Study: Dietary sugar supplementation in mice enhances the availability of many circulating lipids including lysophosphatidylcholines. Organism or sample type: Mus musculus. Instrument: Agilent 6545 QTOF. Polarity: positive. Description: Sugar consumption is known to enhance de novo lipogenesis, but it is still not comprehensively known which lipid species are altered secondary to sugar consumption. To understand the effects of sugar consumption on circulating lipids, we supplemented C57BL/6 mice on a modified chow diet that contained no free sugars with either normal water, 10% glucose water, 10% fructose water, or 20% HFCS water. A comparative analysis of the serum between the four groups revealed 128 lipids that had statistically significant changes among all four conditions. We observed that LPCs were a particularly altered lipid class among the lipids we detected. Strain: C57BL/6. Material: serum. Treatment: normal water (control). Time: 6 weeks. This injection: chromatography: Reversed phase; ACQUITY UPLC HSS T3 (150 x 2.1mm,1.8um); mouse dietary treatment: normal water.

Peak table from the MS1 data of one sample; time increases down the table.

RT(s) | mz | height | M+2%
1417 | 989.7 | 3.6e2 | -
1418 | 1035.9 | 6.5e2 | -
1418 | 920.7 | 4.0e2 | -
1419 | 1021.9 | 1.8e3 | -
1419 | 956.8 | 1.1e3 | -
1419 | 988.7 | 5.4e2 | -
1419 | 734.6 | 4.6e2 | -
1419 | 867.8 | 3.6e2 | -
1419 | 941.8 | 3.2e2 | -
1419 | 796.7 | 1.0e3 | -
1419 | 987.7 | 3.0e2 | -
1420 | 827.7 | 8.3e2 | -
1420 | 686.6 | 8.0e2 | -
1420 | 906.8 | 1.2e3 | -
1420 | 1157.0 | 1.2e3 | -
1420 | 367.3 | 6.4e2 | -
1420 | 866.8 | 5.1e2 | -
1420 | 792.6 | 3.2e2 | -
1421 | 1055.9 | 7.9e2 | -
1421 | 549.5 | 4.8e2 | -
1421 | 864.5 | 2.5e2 | -
1421 | 502.4 | 1.3e3 | -
1421 | 947.7 | 7.9e2 | -
1421 | 869.7 | 4.7e2 | -
1421 | 889.8 | 4.1e2 | -
1422 | 917.8 | 1.3e3 | -
1422 | 965.8 | 3.8e2 | -
1422 | 980.9 | 3.5e2 | -
1422 | 905.8 | 8.0e2 | -
1422 | 962.8 | 5.9e2 | -
1422 | 894.8 | 5.9e2 | -
1422 | 551.5 | 5.2e2 | -
1423 | 916.8 | 1.5e3 | -
1423 | 857.8 | 5.2e2 | -
1424 | 895.7 | 1.4e3 | -
1424 | 915.8 | 1.3e3 | -
1425 | 897.7 | 3.7e2 | -
1426 | 1351.4 | 8.7e2 | -
1426 | 603.5 | 7.3e2 | -
1426 | 1350.4 | 6.4e2 | -
